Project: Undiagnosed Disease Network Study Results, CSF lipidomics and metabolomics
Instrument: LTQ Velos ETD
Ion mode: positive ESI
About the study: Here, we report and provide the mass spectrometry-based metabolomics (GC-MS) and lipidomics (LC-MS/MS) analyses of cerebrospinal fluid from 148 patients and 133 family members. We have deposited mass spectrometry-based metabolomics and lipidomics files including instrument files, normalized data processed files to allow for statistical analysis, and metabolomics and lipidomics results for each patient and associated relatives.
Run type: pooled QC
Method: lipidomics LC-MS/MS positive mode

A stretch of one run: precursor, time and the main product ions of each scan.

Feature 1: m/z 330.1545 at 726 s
over 10%: m/z 186.0707; 330.1555
up to 10%: m/z 108.0361; 123.1241; 145.1907; 173.1818; 207.2008; 227.2455; 237.2235; 238.2381; 255.2239; 258.0730; 268.2982; 271.9194; 273.1234; 274.2324; 284.1740; 294.0732; 295.2720; 311.2463; 312.2317; 313.2902

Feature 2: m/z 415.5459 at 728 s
over 10%: m/z 115.0723

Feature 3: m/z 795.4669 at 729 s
over 10%: m/z 127.0153; 227.0677; 245.0934; 311.2578; 401.2085; 437.2657; 611.4065
up to 10%: m/z 281.2469; 301.1566; 406.9551; 527.2159

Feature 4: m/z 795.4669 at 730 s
over 10%: m/z 437.2265; 611.4016; 737.3607

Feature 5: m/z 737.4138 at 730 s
over 10%: m/z 127.0155; 189.0312; 227.0681; 245.0939; 281.2476; 311.2582; 401.2089; 437.2665; 611.4069
up to 10%: m/z 95.0853; 109.1012; 179.0471; 197.0575; 211.2060; 213.0519; 241.0625; 301.1563; 527.2170

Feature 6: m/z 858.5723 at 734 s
over 10%: m/z 227.2467; 299.2269; 557.5383; 558.2809; 648.4794; 668.5827; 678.9635; 727.5230; 737.4814; 742.3082; 768.4225; 772.9108; 773.9182; 798.2389; 799.6735; 800.6141; 801.4178; 822.3393; 823.6219; 839.7540; 840.5161; 841.2939

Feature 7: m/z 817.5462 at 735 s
over 10%: m/z 576.1866; 632.2070; 688.1894
up to 10%: m/z 219.1402; 759.3592

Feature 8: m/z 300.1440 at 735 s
over 10%: m/z 171.0713; 242.2609; 245.1957; 282.3050; 283.2412
up to 10%: m/z 109.1154; 121.1565; 133.1071; 181.1749; 182.0477; 184.1988; 188.9878; 236.0126; 240.9526; 254.2551; 256.1974; 258.1243; 258.8509; 277.0437

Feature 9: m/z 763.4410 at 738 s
over 10%: m/z 317.2601; 439.2679; 446.3791; 551.4332; 636.3163; 646.6823; 647.8717; 678.0652; 681.0408; 702.6800; 703.4459; 704.8287; 705.5479; 719.2432; 727.2042; 731.8124; 745.4069; 746.6239
up to 10%: m/z 325.8059; 483.4094; 730.6183; 754.0092

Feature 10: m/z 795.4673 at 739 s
over 10%: m/z 227.0676; 245.0939; 311.2580; 401.2063; 437.2660; 611.4065
up to 10%: m/z 123.1545; 127.0151; 192.1603; 251.0279; 281.2474; 294.3211; 328.6729; 360.9793; 405.3058; 514.3024; 527.2065

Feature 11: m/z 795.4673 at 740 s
over 10%: m/z 437.2181; 611.3858; 737.3267

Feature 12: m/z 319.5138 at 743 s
over 10%: m/z 301.2833
up to 10%: m/z 97.0454; 107.1321; 133.1738; 151.1747; 165.1734; 175.1602; 177.2065; 179.1351; 189.2180; 203.1763; 205.2558; 207.2550; 217.2496; 219.0536; 231.2072; 235.2289; 257.3131; 261.1446; 263.1403; 273.3286; 302.2515

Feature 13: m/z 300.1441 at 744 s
over 10%: m/z 168.0831; 216.0231; 218.1243; 240.2866; 240.9151; 262.1121; 282.1888; 283.2164; 291.2455
up to 10%: m/z 135.0178; 141.0044; 150.1986; 172.1461; 210.1236; 239.1806; 242.0858; 243.9600; 263.7125; 265.1589; 268.1153

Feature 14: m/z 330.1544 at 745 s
over 10%: m/z 145.1142; 186.0393; 207.1396; 255.3001; 256.2572; 258.0996; 268.3203; 270.1786; 272.0898; 284.3366; 311.2558; 312.3243; 313.3125
up to 10%: m/z 128.9125; 143.0984; 187.1068; 197.0207; 238.2111; 271.0913; 273.0414; 287.2210; 295.2240

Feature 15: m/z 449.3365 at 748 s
over 10%: m/z 84.9854; 141.1580; 169.0450; 239.1571; 282.3185; 289.2495; 290.1784; 291.0570; 308.1305; 333.1443; 363.8569; 381.1495; 389.0962; 390.1643; 391.0151; 391.9309; 413.0460; 414.0507; 430.6546; 431.3178; 432.1484; 441.0518

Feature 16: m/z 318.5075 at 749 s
over 10%: m/z 86.0988; 95.0878; 111.0555; 128.1610; 143.1412; 190.9453; 223.2748; 300.1222; 301.1881
up to 10%: m/z 90.9883; 94.1174; 150.1710; 175.2202; 177.0364; 184.0598; 185.8846; 206.1155; 209.2458; 217.1957; 263.1768; 277.3323; 282.0643

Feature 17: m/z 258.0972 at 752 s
over 10%: m/z 129.1093; 198.1549; 199.0544; 199.9973; 211.2395; 216.8912; 222.1045; 230.1867; 240.2036; 241.1151
up to 10%: m/z 106.0927; 140.1029; 152.9852; 155.1110; 161.1873; 170.0992; 186.2219; 204.2201; 216.0481; 220.1720; 232.9799; 239.1268

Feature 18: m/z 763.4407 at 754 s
over 10%: m/z 195.0413; 405.2395; 439.1271; 495.1908; 763.4415
up to 10%: m/z 95.1035; 162.9117; 181.1329; 250.9868; 280.0442; 359.3187; 415.0348; 435.8382; 602.8370; 649.3184; 705.3831

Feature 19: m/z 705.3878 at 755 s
over 10%: m/z 405.2071; 495.1435; 649.2644
up to 10%: m/z 405.9351

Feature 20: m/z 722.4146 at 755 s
over 10%: m/z 110.0466; 133.0860; 151.0913; 157.9934; 195.0405; 224.7500; 247.2049; 285.1618; 291.2315; 354.6626; 405.2396; 439.1239; 442.3109; 451.4276; 495.1915; 507.9749; 525.3553; 528.2993; 592.7613

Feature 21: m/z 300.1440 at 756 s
over 10%: m/z 171.0700; 206.0933; 217.2357; 226.1463; 239.9854; 240.9932; 242.2673; 243.2645; 272.0608; 282.1259; 283.1628
up to 10%: m/z 95.1014; 184.0858; 190.2456; 208.9720; 212.2089; 238.2401; 257.8680; 259.9211; 269.8354; 270.7404; 285.1920

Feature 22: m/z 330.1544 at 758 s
over 10%: m/z 186.0800; 207.1253; 213.1796; 268.3051; 269.1385; 270.1688; 272.3391; 311.2883; 312.3040; 313.1882
up to 10%: m/z 130.1598; 133.1740; 185.1747; 215.2122; 245.1508; 251.2059; 258.1656; 262.1819; 274.1223; 285.2235; 294.2774; 295.3226

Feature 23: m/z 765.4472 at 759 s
over 10%: m/z 496.1956; 638.6053; 747.4170; 765.4362
up to 10%: m/z 99.9492; 127.8303; 155.9472; 163.1671; 195.0426; 211.1863; 228.7539; 244.9274; 270.7342; 302.2577; 328.8535; 406.2437; 440.1303; 526.4791; 540.4190; 746.4146

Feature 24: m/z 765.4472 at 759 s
over 10%: m/z 496.2313; 638.6507; 639.6390; 705.2899; 706.4252; 707.3997; 747.4888
up to 10%: m/z 440.1384; 497.2698; 647.2722; 649.1911; 680.2665; 708.4308; 721.5931; 746.5409

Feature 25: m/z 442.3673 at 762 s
over 10%: m/z 257.1981; 313.1485; 357.1179; 369.1720; 382.1811; 383.0797; 384.3282; 385.1211; 401.2776; 405.7594; 424.0128; 425.2295
up to 10%: m/z 229.1638; 270.2783; 309.2151; 310.3819; 311.3809; 312.2738; 330.1988; 368.4044; 386.1421; 407.1905

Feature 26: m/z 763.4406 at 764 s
over 10%: m/z 405.2393; 495.1907; 763.4372
up to 10%: m/z 178.8911; 230.9178; 331.9038; 439.1236; 463.2088; 496.1919; 632.3860; 637.5964; 640.3986; 691.1581; 705.3809

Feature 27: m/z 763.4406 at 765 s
over 10%: m/z 705.2830
up to 10%: m/z 637.5170; 679.0617; 703.2062; 706.2219; 727.2414; 745.3158; 746.4386

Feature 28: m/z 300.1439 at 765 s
over 10%: m/z 168.0929; 209.9419; 239.9672; 282.2314; 283.2143
up to 10%: m/z 80.9166; 87.9813; 97.0930; 106.0874; 137.1692; 196.0868; 199.1686; 223.1185; 225.1933; 226.2810; 243.2473; 243.8786; 245.1365; 254.2749; 257.7250; 269.9102

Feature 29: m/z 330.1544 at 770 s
over 10%: m/z 145.1921; 186.0505; 207.2076; 237.2152; 256.3134; 258.1273; 268.3152; 272.2725; 311.2332; 312.2748; 313.2148
up to 10%: m/z 131.0732; 171.1844; 187.1437; 191.1032; 238.2525; 245.1580; 255.2825; 271.1399; 288.8319; 293.9302; 295.0749

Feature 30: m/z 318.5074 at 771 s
over 10%: m/z 95.1151; 112.0656; 204.7859; 223.2852; 232.9664; 258.1692; 259.0001; 280.0350; 281.9909; 300.3173; 301.2191; 309.3196
up to 10%: m/z 110.1469; 185.1638; 187.9464; 198.0547; 205.7741; 217.0094; 231.0863; 260.0760; 273.0793; 286.7715

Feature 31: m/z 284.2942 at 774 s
over 10%: m/z 164.1491; 172.1933; 198.8251; 200.0952; 224.0893; 249.2061; 266.1646; 267.1380
up to 10%: m/z 112.1511; 116.1509; 125.1480; 130.1037; 144.1284; 182.1078; 185.1433; 214.2289; 224.9887; 228.2721; 238.1822; 239.1216; 240.2690; 252.1908

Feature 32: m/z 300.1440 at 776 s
over 10%: m/z 124.1377; 154.1987; 200.1118; 214.8777; 241.0685; 242.0698; 255.2910; 258.1129; 265.2291; 282.2607; 283.2084
up to 10%: m/z 107.9838; 123.1602; 162.0701; 187.1896; 223.7404; 230.0731; 243.1789; 261.1327; 280.9538

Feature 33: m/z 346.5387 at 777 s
over 10%: m/z 123.0697; 206.0440; 216.1223; 217.1098; 260.1853; 260.9643; 272.2861; 278.1621; 286.1254; 287.0094; 288.8179; 290.2275; 303.3095; 304.9492; 308.8753; 310.1594; 316.2016; 318.0014; 328.2192; 336.7111; 337.4146; 338.4164

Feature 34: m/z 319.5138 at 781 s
over 10%: m/z 111.0620; 123.1325; 151.1330; 301.3528
up to 10%: m/z 109.1421; 121.0270; 125.0887; 127.1580; 135.0688; 137.1596; 163.2127; 189.1616; 191.1475; 198.8047; 203.1784; 221.2133; 255.3163; 261.1061; 263.1828; 273.2823; 287.1909; 302.2473

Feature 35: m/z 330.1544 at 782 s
over 10%: m/z 186.0286; 268.2242; 270.1583; 330.1557
up to 10%: m/z 124.1464; 145.1432; 187.1092; 206.9981; 237.0789; 244.9441; 255.1669; 258.0871; 267.2071; 269.3298; 270.9228; 272.1878; 273.0835; 294.0618; 302.1062; 311.2829; 312.1969; 313.2172

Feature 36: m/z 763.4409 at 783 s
over 10%: m/z 439.1280; 495.1905; 579.3802; 763.4369
up to 10%: m/z 152.9196; 233.0207; 313.1218; 369.1825; 391.2251; 496.1884; 580.3911; 705.3946; 746.4120

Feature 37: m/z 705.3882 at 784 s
over 10%: m/z 181.0262; 313.1202; 369.1829; 391.2247; 439.1287; 495.1914; 579.3815
up to 10%: m/z 147.1171; 179.0470; 195.0420; 209.0574; 283.1096; 383.0661; 440.1326; 496.1939; 523.3185; 580.3857

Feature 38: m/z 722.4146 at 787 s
over 10%: m/z 105.8942; 124.1626; 133.0864; 138.8809; 140.8373; 193.0359; 206.9031; 246.1876; 247.2041; 291.2322; 362.8024; 467.9876; 486.1648; 505.9772; 561.0497; 636.3797; 638.1566; 658.2595

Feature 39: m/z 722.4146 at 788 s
over 10%: m/z 705.3317

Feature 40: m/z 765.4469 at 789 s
over 10%: m/z 706.5046; 707.4352
up to 10%: m/z 705.4649; 729.4277; 746.6451; 747.5580

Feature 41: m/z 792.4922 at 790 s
over 10%: m/z 705.3342
up to 10%: m/z 493.2765; 707.5873; 732.3021; 734.4147; 735.0505; 756.4053; 757.5913; 774.3521; 775.5375; 783.6541

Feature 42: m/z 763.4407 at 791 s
over 10%: m/z 439.1276; 495.1909; 579.3810; 705.3959; 763.4373
up to 10%: m/z 91.0045; 242.2957; 298.9449; 330.6774; 338.6873; 347.0894; 369.1819; 391.2225; 439.2591; 460.8593; 533.4912; 589.8579; 684.4113

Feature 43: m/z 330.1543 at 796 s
over 10%: m/z 145.0764; 186.1076; 207.2050; 237.2076; 258.2281; 268.2743; 270.3127; 272.0496; 273.1381; 293.8665; 311.1829; 312.3386; 313.2633
up to 10%: m/z 213.2564; 238.1585; 254.1056; 255.2334; 256.2794; 271.0967; 287.1829; 292.2709; 309.9111

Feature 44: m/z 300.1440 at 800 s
over 10%: m/z 128.0003; 198.2540; 240.1553; 243.0496; 265.1937; 282.2614; 283.2280
up to 10%: m/z 90.1001; 123.0853; 126.1113; 137.8915; 170.9331; 199.9855; 201.2500; 203.2444; 217.1914; 224.2379; 241.2462; 242.1976; 244.1363; 255.2308; 264.2221

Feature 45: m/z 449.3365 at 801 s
over 10%: m/z 141.1305; 290.1344; 291.1690; 308.1982; 386.3931; 389.3137; 413.1304; 431.2957; 432.2223; 440.8349; 449.3337
up to 10%: m/z 85.1125; 99.0574; 123.1321; 309.3570; 333.2083; 365.1684; 381.3539; 393.1198; 405.4530; 407.2115; 433.1606

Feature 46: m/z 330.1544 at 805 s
over 10%: m/z 145.1624; 186.0445; 207.1803; 258.1956; 268.2953; 270.2872; 272.1600; 294.1248; 311.3430; 312.2048; 313.1851
up to 10%: m/z 187.1606; 196.8757; 217.0521; 230.1440; 254.1891; 255.2672; 256.1888; 270.9958; 273.2305; 288.7559; 301.7145

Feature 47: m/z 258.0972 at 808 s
over 10%: m/z 118.1149; 183.1755; 186.1452; 187.1475; 197.1404; 198.0239; 199.0146; 199.9661; 201.2386; 216.9680; 223.2144; 228.2873; 230.1851; 239.1941; 240.0674; 241.1391
up to 10%: m/z 126.0157; 168.1048; 169.1589; 216.0856; 219.9900; 248.8256

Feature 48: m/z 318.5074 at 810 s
over 10%: m/z 191.0723; 206.1924; 221.7485; 233.1792; 256.8592; 258.1116; 258.9268; 260.0956; 263.0314; 272.2208; 277.1103; 300.1055; 301.2515
up to 10%: m/z 156.1730; 228.1651; 235.2817; 247.1358; 261.0023; 271.1806; 276.1354; 280.8905; 282.6944

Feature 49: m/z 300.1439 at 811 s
over 10%: m/z 164.2012; 240.1154; 244.0550; 255.0257; 259.1722; 282.2766; 283.3206
up to 10%: m/z 119.0535; 181.0287; 185.1892; 204.2001; 225.1536; 226.1813; 227.0057; 242.1100; 246.2023; 248.1169; 260.9419; 265.1540; 265.9424; 272.2592

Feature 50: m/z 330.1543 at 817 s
over 10%: m/z 186.1571; 268.2847; 270.3160; 330.1563
up to 10%: m/z 73.0866; 145.0706; 199.0291; 207.0928; 220.2748; 256.2786; 257.1615; 258.1714; 264.0641; 272.2683; 273.1633; 284.1763; 294.0287; 300.2468; 301.9989; 311.3239; 312.2822; 313.2505

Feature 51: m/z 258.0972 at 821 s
over 10%: m/z 103.0760; 182.0100; 186.0781; 189.1541; 193.2241; 197.1900; 198.2285; 199.0169; 200.0026; 216.9912; 222.1480; 240.1772; 241.1281
up to 10%: m/z 81.0644; 123.0734; 141.1598; 159.1649; 174.0650; 184.2150; 187.1180; 188.1216; 229.2127

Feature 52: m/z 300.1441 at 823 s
over 10%: m/z 281.9568; 283.2015
up to 10%: m/z 93.1027; 131.0705; 136.9444; 158.0238; 180.1100; 186.1260; 198.0476; 208.2147; 211.1966; 230.1872; 232.1598; 236.1608; 241.2446; 242.0691; 256.0838; 259.1160; 264.0679; 265.3267; 280.3128

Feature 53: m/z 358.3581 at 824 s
over 10%: m/z 283.3250; 284.2855
up to 10%: m/z 285.2401

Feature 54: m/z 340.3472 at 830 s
over 10%: m/z 304.3283; 305.3580; 322.3406; 323.3364
up to 10%: m/z 97.1310; 125.1165; 128.1057; 135.1153; 142.1232; 157.1188; 164.1817; 170.1990; 171.1744; 185.2189; 192.2445; 199.2384; 213.2414; 227.2559; 255.2595; 269.2797; 283.3131; 323.9804

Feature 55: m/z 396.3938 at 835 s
over 10%: m/z 157.9908; 160.0063; 172.0064; 174.0225; 186.0221; 188.0372; 197.0626; 200.0376; 214.0530; 228.0691; 242.0840; 256.1001; 284.1320; 298.1472; 312.1618; 360.3107; 361.3121; 378.3214; 379.3224
up to 10%: m/z 176.0013; 183.0474; 270.1165

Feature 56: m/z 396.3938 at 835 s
over 10%: m/z 172.0354; 186.0638; 200.0577; 228.0880; 242.1731; 256.1756; 270.1341; 284.1962; 298.1283; 312.0808; 340.3013; 354.2336; 360.3146; 361.3178; 378.2170; 379.2878
up to 10%: m/z 214.1088; 258.1315; 272.1535; 295.2969; 326.2174; 338.1444

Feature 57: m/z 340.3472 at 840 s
over 10%: m/z 304.3442; 305.3011; 322.3438; 323.3400
up to 10%: m/z 97.0758; 150.1407; 213.1784; 227.2791; 241.2151; 255.2927; 269.2899; 270.2599

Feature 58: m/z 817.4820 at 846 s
over 10%: m/z 282.9891; 535.4855; 557.4763
up to 10%: m/z 264.9675; 547.2769; 575.5002

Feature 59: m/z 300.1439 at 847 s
over 10%: m/z 283.2245
up to 10%: m/z 81.0545; 84.1144; 97.0822; 124.1070; 168.1902; 169.0761; 179.0329; 182.1143; 199.0823; 226.1850; 232.2690; 242.0430; 244.2495; 245.2272; 256.7289; 265.1832

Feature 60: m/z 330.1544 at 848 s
over 10%: m/z 145.0594; 186.0974; 207.0815; 220.0999; 237.1996; 258.1025; 268.2956; 269.2756; 270.2478; 271.0045; 311.2800; 312.2093; 313.2217
up to 10%: m/z 213.2135; 228.9305; 238.2323; 241.0705; 254.1960; 256.3124; 272.1508; 273.2642; 293.6807

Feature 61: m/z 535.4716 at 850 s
over 10%: m/z 209.1444; 253.1957; 535.4661
up to 10%: m/z 111.1453; 121.0269; 123.1002; 135.1214; 137.0667; 139.0943; 149.1064; 151.0806; 165.1800; 191.1218; 235.2082; 247.1872; 265.1580; 461.3220; 477.1211; 499.3241; 517.3965; 518.4326; 526.9377

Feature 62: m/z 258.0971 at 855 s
over 10%: m/z 90.0647; 109.1504; 143.1645; 144.1049; 170.1898; 181.2269; 186.1219; 198.1495; 199.1148; 199.8524; 209.1732; 213.1405; 216.8495; 220.9552; 223.1663; 240.1606; 241.0249
up to 10%: m/z 72.0142; 111.9366; 220.0902; 226.1427; 230.2814

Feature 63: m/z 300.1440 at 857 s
over 10%: m/z 168.0523; 214.9429; 240.1810; 241.0410; 242.8107; 254.1689; 269.2468; 282.2289; 283.1957
up to 10%: m/z 81.0456; 106.1245; 107.9863; 171.2179; 180.1480; 182.1456; 184.8828; 217.0750; 231.1115; 241.9912; 248.2848; 258.2531; 271.2357
